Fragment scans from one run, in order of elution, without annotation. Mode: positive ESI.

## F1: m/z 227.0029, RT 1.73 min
mz,intensity
158.9650,100
176.9695,3
188.9652,4

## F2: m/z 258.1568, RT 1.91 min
mz,intensity
163.0611,33
176.9694,21
192.1241,30
203.0538,100
246.0861,24

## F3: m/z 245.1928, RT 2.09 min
mz,intensity
176.9696,17
186.0772,15
186.1010,100
204.0878,47
209.0933,32
227.1039,16
230.0911,97
236.1506,78

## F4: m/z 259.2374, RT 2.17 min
mz,intensity
170.0822,6
184.0853,5
211.1089,6
212.0804,8
213.0882,14
223.1090,19
241.1197,7
244.1068,100
245.1101,9

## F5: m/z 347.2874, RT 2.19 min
mz,intensity
170.0822,5
176.9695,4
185.0932,5
212.0803,4
213.0883,11
223.1090,21
244.1068,100
245.1102,9
259.1302,6
260.1339,18
261.1370,5
280.1407,6
285.1463,6
288.1333,11
314.1129,7
317.1361,7
332.1231,6
345.1492,6

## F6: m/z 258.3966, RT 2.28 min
mz,intensity
176.9696,21
180.5815,100

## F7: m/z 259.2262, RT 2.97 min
mz,intensity
170.0822,6
184.0853,7
185.0931,4
211.1089,7
212.0804,8
213.0882,14
223.1090,23
241.1196,7
244.1068,100
245.1101,10

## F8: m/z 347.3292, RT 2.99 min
mz,intensity
244.1068,7
259.1303,100
260.1338,14
275.1254,9
288.1332,6

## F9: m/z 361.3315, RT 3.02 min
mz,intensity
180.5816,7
259.1303,100

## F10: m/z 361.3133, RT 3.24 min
mz,intensity
176.9695,18
204.0878,99
236.1143,100

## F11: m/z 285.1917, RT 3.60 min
mz,intensity
176.9695,16
204.0878,100
239.1405,21
252.1119,23
257.2488,18
270.1225,61

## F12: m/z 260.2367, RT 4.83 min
mz,intensity
152.0715,11
154.0871,9
160.0977,28
164.0716,4
178.0509,4
180.0665,13
182.0822,28
184.0979,6
186.0772,18
196.0979,6
200.0929,13
210.0773,17
212.0930,15
214.1086,100
215.1120,11
224.0930,22
242.1037,11

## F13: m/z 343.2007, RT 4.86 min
mz,intensity
176.9694,17
182.0823,17
210.0773,16
214.1086,100
224.0930,26

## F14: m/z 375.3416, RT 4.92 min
mz,intensity
176.9695,8
218.1037,6
260.1144,100
261.1178,28
264.1610,23
280.1560,7
286.1454,29
287.1491,7
289.1413,7
294.1564,9
308.1722,8
331.1520,15
338.1828,13
352.1985,9

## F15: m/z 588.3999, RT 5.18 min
mz,intensity
166.0872,18
170.0822,33
176.9695,15
188.0928,35
194.1187,69
196.0822,22
204.0878,16
307.1308,17
341.1362,14
352.1986,14
488.1692,29
520.1953,92
521.1994,22
552.2217,100
553.2249,21

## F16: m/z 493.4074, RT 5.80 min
mz,intensity
168.0665,14
176.9695,5
186.0772,23
204.0878,100
205.0912,10
267.1719,5
281.1512,9
290.1251,13
299.1252,5
307.1305,5
353.1843,8
365.1362,7
373.1988,7
383.1468,5
393.1682,5
396.1885,6
409.1269,5
409.1628,7

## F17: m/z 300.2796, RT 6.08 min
mz,intensity
176.9695,7
177.1132,59
178.1165,8
195.1238,9
239.1503,8
283.1767,100
284.1802,15
298.1664,8
298.2030,8

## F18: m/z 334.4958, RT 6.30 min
mz,intensity
174.0771,100
176.9694,25
188.0928,99
202.1086,24
301.1201,29
305.1149,38
315.1355,28
317.1149,33
319.1306,38
332.1875,68

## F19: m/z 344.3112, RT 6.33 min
mz,intensity
172.1151,3
177.1132,30
178.1165,4
221.1396,13
239.1503,9
275.1618,5
283.1768,6
327.2032,100
328.2066,16
337.1417,4

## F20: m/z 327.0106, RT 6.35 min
mz,intensity
176.9695,14
177.1131,100
221.1396,38
239.1503,41
307.1306,21
308.1145,22
309.1458,13
310.0939,13
310.1304,22
325.1413,45
325.1777,43
325.1855,13

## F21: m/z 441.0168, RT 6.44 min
mz,intensity
158.1069,12
176.9696,7
283.1304,16
316.2137,100
318.1718,9
405.1207,10
406.1151,7
407.0998,9
407.1367,9
422.1115,7
422.1468,11
423.0951,8
423.1315,9
423.1421,13
424.1266,9
439.1375,12
439.1739,22
439.2102,20

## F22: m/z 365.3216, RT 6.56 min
mz,intensity
176.9694,35
277.1198,64
321.1460,33
335.1256,40
347.1255,37
347.1622,39
348.1458,30
349.0940,30
349.1048,30
349.1415,73
350.1253,31
363.1206,37
363.1571,100
363.1935,54

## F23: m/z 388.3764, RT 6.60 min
mz,intensity
161.0930,4
177.1132,33
178.1165,4
221.1397,8
265.1661,5
283.1768,6
296.1508,3
327.2033,6
353.2192,3
371.2297,100
372.2330,19

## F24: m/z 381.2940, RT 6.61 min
mz,intensity
177.1132,69
347.1146,24
347.1254,25
351.1208,42
361.1414,29
362.1255,28
363.1098,36
363.1207,44
363.1572,45
364.1046,36
364.1410,48
365.1252,41
365.1364,55
366.1204,42
379.1521,100
379.1885,76
379.1960,25
379.2249,28

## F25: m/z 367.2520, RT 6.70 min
mz,intensity
176.9695,17
324.1096,13
331.1194,14
333.0988,15
333.1352,19
335.1257,19
347.1255,20
347.1623,17
349.1413,46
350.1254,27
350.2344,18
351.1098,21
351.1208,18
351.1568,24
365.1363,47
365.1728,100
365.2090,20
365.2170,14

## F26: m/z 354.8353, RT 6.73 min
mz,intensity
308.1147,24
309.0986,25
321.0986,29
321.1462,24
323.1621,37
335.1256,41
335.1621,27
336.1097,36
336.1460,29
336.2191,34
337.1299,34
337.1413,50
338.1254,41
339.1092,24
353.1363,62
353.1726,100
353.2090,30
353.2166,27

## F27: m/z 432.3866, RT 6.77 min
mz,intensity
177.1132,16
221.1397,10
265.1661,4
309.1927,4
327.2032,4
371.2297,4
415.2561,100
416.2595,20

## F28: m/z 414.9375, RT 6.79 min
mz,intensity
176.9695,21
177.1131,100
221.1396,27
349.0937,21
361.1301,18
377.1250,21
379.1043,27
381.1201,33
381.1566,20
395.0996,22
395.1357,28
396.1307,29
397.1152,34
397.1512,28
398.1467,23
399.1309,29
413.1574,19
413.1943,51

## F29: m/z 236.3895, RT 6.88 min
mz,intensity
176.9695,11
177.1033,16
180.1030,21
204.1030,10
218.1552,100
219.1585,15
234.1502,13
234.1867,8

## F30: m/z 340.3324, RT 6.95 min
mz,intensity
161.1256,4
170.1310,3
209.1661,6
227.1768,4
322.2508,100
323.2541,19
338.1982,3

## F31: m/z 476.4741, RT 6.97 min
mz,intensity
153.0949,6
170.1308,8
177.1131,13
209.1661,6
221.1396,6
265.1660,5
309.1926,3
323.2542,4
340.2615,66
341.2648,14
371.2298,4
415.2562,3
459.2825,100
460.2859,24
461.2874,3
474.1898,3

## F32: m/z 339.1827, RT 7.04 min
mz,intensity
203.1078,47
235.1343,22
277.1088,13
280.1561,14
305.1038,15
305.1150,15
307.1308,13
319.1307,14
320.1148,18
321.1466,13
322.1302,24
322.1667,16
323.1619,17
324.1698,100
325.1732,16
337.1414,35
337.1777,42
337.2221,22

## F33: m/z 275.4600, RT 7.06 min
mz,intensity
176.9695,12
198.1136,30
212.1293,34
215.1403,48
243.1354,14
258.1351,100
259.1384,14
273.1612,11

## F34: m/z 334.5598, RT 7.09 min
mz,intensity
176.9695,48
273.1137,42
305.1148,47
317.1148,48
319.1306,52
332.1509,43
332.1875,100
332.2239,50

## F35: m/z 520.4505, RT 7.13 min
mz,intensity
177.1132,8
221.1397,4
309.1926,4
353.2188,3
360.1824,3
367.1521,3
397.1517,4
399.1310,4
413.1466,3
469.1363,3
503.3091,100
504.3123,25
505.3156,4

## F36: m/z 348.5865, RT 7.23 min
mz,intensity
174.1098,42
176.9695,37
217.0541,97
233.1661,44
291.1356,55
319.1308,43
331.1197,42
331.1307,57
332.1147,36
332.1511,39
333.1352,43
333.1465,43
346.2032,100

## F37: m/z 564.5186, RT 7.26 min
mz,intensity
176.9695,4
177.1131,8
188.1218,6
221.1397,6
265.1662,4
289.1776,4
309.1926,3
348.2190,8
353.2189,4
547.3125,3
547.3353,100
547.3583,3
548.3387,30
549.3412,6
562.2057,3
562.2412,3

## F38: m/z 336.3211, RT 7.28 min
mz,intensity
168.1097,40
176.9697,17
273.1136,15
303.1357,18
305.1148,21
318.1356,19
319.1193,24
319.1307,28
320.1145,26
320.1510,16
321.1351,16
321.1462,22
334.1304,19
334.1668,29
334.2031,100
334.2396,21

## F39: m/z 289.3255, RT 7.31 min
mz,intensity
176.9695,7
211.1453,17
212.1195,22
212.1294,53
215.1192,9
257.1300,7
257.1512,14
271.1669,23
272.1509,100
273.1250,8
273.1542,17

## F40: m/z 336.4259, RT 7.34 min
mz,intensity
168.1096,23
176.9695,21
259.0980,19
277.1086,18
289.1776,41
303.1357,19
305.1151,22
307.1306,26
318.1353,21
319.1304,30
320.1147,35
320.1508,20
321.1350,24
321.1460,25
334.1667,25
334.2031,100

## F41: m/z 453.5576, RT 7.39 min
mz,intensity
151.1162,54
227.1754,9
322.2509,35
323.2541,6
435.3357,100
436.3391,27

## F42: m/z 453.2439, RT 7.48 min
mz,intensity
407.1363,47
419.1360,58
420.1319,44
421.1518,43
425.1830,42
426.1783,70
428.1581,55
430.1734,48
435.1310,54
435.1674,42
435.3357,68
436.1630,58
437.1467,100
438.1419,44
439.1624,79
451.1624,66
451.1743,67
451.2102,85

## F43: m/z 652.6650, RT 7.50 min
mz,intensity
176.9695,10
211.7973,9
409.1521,10
453.3460,41
456.1888,10
635.3882,100
636.3918,33

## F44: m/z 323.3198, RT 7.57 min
mz,intensity
163.0763,5
180.1030,100
181.1063,12
246.1140,6
247.0979,4
261.1138,6
289.1086,3
291.1356,5
293.1147,3
305.1038,4
306.0989,4
306.1354,15
307.1195,4
307.1308,4
308.1146,6
321.1463,6
321.1828,8
321.2269,4

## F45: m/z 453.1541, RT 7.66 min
mz,intensity
409.1631,58
413.1468,62
419.1362,87
419.1725,51
423.1680,52
423.1780,50
425.1470,79
435.1311,75
435.1675,77
435.3356,71
436.1629,75
437.1466,93
437.1831,50
439.1262,51
439.1624,76
451.1742,72
451.2103,100
453.1534,55

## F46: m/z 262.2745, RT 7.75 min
mz,intensity
173.1083,8
199.0878,5
202.0623,17
216.1144,10
217.0984,73
218.1018,11
220.0730,100
221.0763,11
234.1251,56
235.1284,8
244.1095,6

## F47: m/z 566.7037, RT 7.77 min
mz,intensity
188.8114,19
189.1459,8
202.0622,8
216.1144,15
217.0984,100
220.0730,35
221.0763,23
234.1250,44
244.1095,15
262.1817,9
263.1170,8
263.1235,26
264.1270,9
283.2161,7
564.2468,8

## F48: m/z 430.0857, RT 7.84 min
mz,intensity
216.1243,100
365.1253,22
379.1408,21
393.1202,25
393.1566,29
395.1360,56
397.1518,28
407.1725,22
409.1632,24
410.1468,23
411.1310,36
411.1673,35
413.1467,35
415.1623,21
425.1469,27
427.1262,22
428.1577,23
428.1943,32

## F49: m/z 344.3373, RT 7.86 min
mz,intensity
172.1228,76
176.9694,74
201.1246,79
233.0820,67
242.1765,85
281.1035,80
283.1194,65
311.1145,100
325.1301,84
342.1718,70
342.2084,74

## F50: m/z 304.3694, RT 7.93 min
mz,intensity
152.0782,4
182.1186,100
183.1220,11

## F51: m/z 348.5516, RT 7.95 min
mz,intensity
174.1098,61
176.9695,53
287.1296,57
304.1563,78
306.1719,53
316.1927,100
317.8968,65
319.1305,75
331.1558,66
332.1514,56
333.0989,58
333.1349,85
346.2030,70
346.2397,74

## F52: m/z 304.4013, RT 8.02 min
mz,intensity
176.9695,5
182.1186,100
183.1220,9
251.1870,9
302.2131,15

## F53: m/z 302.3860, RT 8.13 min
mz,intensity
176.9695,100
182.1186,91

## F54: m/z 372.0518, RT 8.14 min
mz,intensity
186.1279,59
307.1191,52
319.1194,43
321.0989,67
321.1350,42
325.1299,54
335.1142,56
335.1507,51
337.1301,100
339.1092,74
339.1459,49
352.1408,43
353.1251,53
353.1616,51
355.1409,85
370.1519,66
370.1886,47
370.2242,65

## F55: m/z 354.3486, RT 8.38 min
mz,intensity
155.1076,4
175.1128,4
177.0969,12
202.1238,3
203.1079,20
207.1392,5
230.1189,7
234.1502,4
235.1343,15
245.1187,4
262.1454,27
263.1487,4
290.1404,5
294.1718,100
295.1751,17
308.1875,5
322.1668,20
323.1702,4

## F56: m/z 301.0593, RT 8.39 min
mz,intensity
155.1075,13
176.9696,8
203.1078,51
235.1342,72
236.1376,11
262.1453,100
263.1486,11
266.1404,9
290.1404,16
296.1775,9

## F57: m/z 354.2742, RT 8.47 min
mz,intensity
200.1446,26
203.1079,47
235.1344,24
261.1136,20
262.1454,36
291.1245,24
294.1717,100
295.1750,21
307.1194,20
319.1192,25
321.1352,26
322.1668,21
335.1145,21
335.1508,26
337.1302,29
337.1666,19
339.1461,19
352.2502,19

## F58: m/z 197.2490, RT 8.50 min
mz,intensity
161.0970,48
167.0348,42
176.9695,50
179.1077,100

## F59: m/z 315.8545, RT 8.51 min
mz,intensity
196.1343,11
200.1446,100
314.2133,13

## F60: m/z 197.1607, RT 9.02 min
mz,intensity
151.1126,4
161.0970,38
162.1004,4
179.1077,100
180.1111,9

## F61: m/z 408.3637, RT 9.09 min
mz,intensity
331.1194,31
343.1562,32
347.1509,44
357.1353,32
361.1303,48
361.1666,32
363.1461,40
373.1668,45
375.1460,77
377.1616,32
389.1616,49
391.1410,79
391.1774,70
392.1727,34
393.1201,35
393.1567,100
393.1929,32
397.1520,33

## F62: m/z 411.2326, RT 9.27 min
mz,intensity
202.1450,100
345.1353,20
347.1511,19
361.1303,21
363.1096,18
363.1460,28
365.1616,19
375.1459,31
377.1252,27
377.1616,32
379.1411,27
391.1410,22
393.1566,46
393.1928,20
395.1359,26
395.1723,39
397.1518,21
409.1516,20

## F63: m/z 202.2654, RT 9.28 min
mz,intensity
152.1079,30
153.0919,28
153.1112,4
170.1185,100
171.1219,9

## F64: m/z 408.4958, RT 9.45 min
mz,intensity
315.1246,37
333.1352,34
343.1560,35
345.1717,35
347.1509,42
361.1305,60
361.1667,36
363.1460,38
373.1302,35
373.1667,56
375.1460,78
377.1618,38
379.1409,41
389.1617,61
391.1409,78
391.1774,86
393.1566,100
393.1932,41

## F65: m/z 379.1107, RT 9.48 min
mz,intensity
291.1355,45
303.1245,39
315.1609,45
317.1402,58
331.1195,60
333.1353,43
333.1714,39
335.1508,47
343.1558,44
345.1353,60
345.1718,48
347.1508,40
351.1570,66
359.1509,49
361.1303,68
361.1664,85
363.1459,100
363.1823,58

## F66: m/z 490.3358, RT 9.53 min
mz,intensity
397.1516,73
421.1520,61
421.1882,93
423.1676,96
425.1832,92
428.2586,64
435.2043,44
439.1626,65
451.1991,100
453.1418,58
453.1783,67
455.1574,72
457.1740,50
471.1892,56
473.1831,63
475.1623,42
475.1989,61
484.2203,43

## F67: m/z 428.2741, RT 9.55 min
mz,intensity
363.1459,60
377.1252,71
377.1616,56
379.1408,56
381.1200,44
381.1566,58
391.1409,47
391.1773,59
393.1566,100
393.1930,44
395.1359,85
395.1723,97
409.1516,98
409.1879,75
411.1308,39
411.1673,96
413.1465,62
413.1831,59

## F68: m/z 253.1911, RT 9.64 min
mz,intensity
161.0719,61
176.9695,10
177.0920,9
189.0669,20
193.0983,14
221.0933,100
222.0966,13
235.1340,10

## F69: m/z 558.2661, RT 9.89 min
mz,intensity
186.1285,77
381.1570,90
395.1724,88
407.1726,100
439.1628,53
469.1737,56
470.2050,53
488.2154,55
493.2098,56
505.2104,61
507.1522,52
507.1891,54
523.1843,63
523.2198,57
541.1955,59
541.2310,70
542.2266,67
556.3664,52

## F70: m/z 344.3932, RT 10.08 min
mz,intensity
158.1185,20
172.1304,27
176.9695,18
265.1085,19
279.1243,18
295.1190,21
322.2398,30
323.2429,100
326.2346,17
327.1458,23
328.2500,16
329.1403,18

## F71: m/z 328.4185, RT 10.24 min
mz,intensity
158.1185,100
159.1218,8
164.1253,19
176.1292,32
263.1293,3
310.2395,9
311.2235,53
312.2268,10

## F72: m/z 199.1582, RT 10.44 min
mz,intensity
149.0606,7
163.1127,12
167.0713,100
168.0746,9
178.1004,17
180.0975,4
181.1234,3

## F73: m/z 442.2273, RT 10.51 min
mz,intensity
175.1339,55
233.1761,32
377.1617,21
391.1412,20
393.1567,24
395.1360,17
395.1725,20
405.1568,18
407.1723,23
409.1516,30
409.1880,30
423.1675,30
423.2036,17
425.1831,35
425.3133,100
426.3167,24
427.1624,25
427.1987,20

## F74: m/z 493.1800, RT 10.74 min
mz,intensity
240.2336,100
445.1882,4
459.2037,5
461.1832,4
475.1990,5
475.2350,3
477.1783,4
477.2144,6
479.1936,3
491.1924,3

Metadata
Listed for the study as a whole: Synechococcus, environmental samples
Mass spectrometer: solariX
Study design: Interlaboratory study of marine dissolved organic matter and algae extracts analysed by LC-MS. Samples A (with 5, 15 and 45 M additions or dilutions) and M are run in triplicate alongside a blank and a QC.
Preparation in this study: Solid-phase extraction of DOM (PPL), LC-MS/MS in positive mode on a solariX instrument.
Method: positive mode MS2, solariX
Material: marine dissolved organic matter extract
Data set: DOM Interlab-LCMS 2021- Lab 023
Keywords: DOM, Interlab Study
Repository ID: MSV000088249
